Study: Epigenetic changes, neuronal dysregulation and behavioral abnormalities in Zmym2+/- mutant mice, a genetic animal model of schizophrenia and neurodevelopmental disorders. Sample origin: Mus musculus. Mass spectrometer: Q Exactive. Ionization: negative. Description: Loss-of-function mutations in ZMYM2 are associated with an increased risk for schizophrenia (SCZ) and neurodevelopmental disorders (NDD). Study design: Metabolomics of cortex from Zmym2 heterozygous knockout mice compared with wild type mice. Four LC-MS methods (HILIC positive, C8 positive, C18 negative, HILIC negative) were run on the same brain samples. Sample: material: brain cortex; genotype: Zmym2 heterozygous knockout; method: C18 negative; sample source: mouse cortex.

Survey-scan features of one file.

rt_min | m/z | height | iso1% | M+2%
11.08 | 96.960 | 9.3e6 | - | -
11.09 | 212.075 | 6.4e6 | - | -
11.11 | 96.960 | 9.3e6 | - | -
11.11 | 500.277 | 4.0e7 | 28 | 5
11.13 | 612.329 | 1.1e7 | 34 | 6
11.16 | 588.329 | 1.2e7 | 32 | 6
11.17 | 96.960 | 8.2e6 | - | -
11.19 | 96.960 | 9.1e6 | - | -
11.19 | 428.873 | 3.1e6 | 9 | 76
11.21 | 146.966 | 9.3e6 | - | -
11.27 | 452.278 | 5.4e6 | 24 | 3
11.29 | 146.966 | 7.7e6 | - | -
11.31 | 96.960 | 8.3e6 | - | -
11.33 | 96.960 | 8.6e6 | - | -
11.33 | 540.330 | 3.3e7 | 28 | 6
11.33 | 557.319 | 3.7e6 | 26 | 6
11.38 | 96.960 | 8.1e6 | - | -
11.42 | 96.960 | 7.9e6 | - | -
11.44 | 146.966 | 8.3e6 | - | -
11.45 | 146.966 | 8.6e6 | - | -
11.52 | 96.960 | 8.3e6 | - | -
11.53 | 452.278 | 3.4e7 | 24 | 4
11.58 | 557.319 | 1.2e7 | 25 | 5
11.58 | 480.308 | 5.9e6 | 26 | 5
11.58 | 554.345 | 5.6e6 | 28 | 6
11.58 | 608.316 | 5.1e6 | 25 | -
11.58 | 530.301 | 4.3e6 | 25 | 30
11.58 | 592.291 | 3.7e6 | 27 | 5
11.59 | 540.330 | 1.2e8 | 28 | 6
11.65 | 96.960 | 7.5e6 | - | -
11.67 | 96.960 | 7.3e6 | - | -
11.68 | 478.293 | 5.1e6 | 25 | -
11.69 | 96.960 | 7.4e6 | - | -
11.70 | 146.966 | 7.5e6 | - | -
11.73 | 566.345 | 1.3e7 | 30 | 6
11.73 | 96.960 | 7.6e6 | - | -
11.79 | 146.966 | 8.1e6 | - | -
11.82 | 146.966 | 7.9e6 | 0 | -
11.83 | 96.960 | 7.4e6 | - | -
11.84 | 146.966 | 8.3e6 | - | -
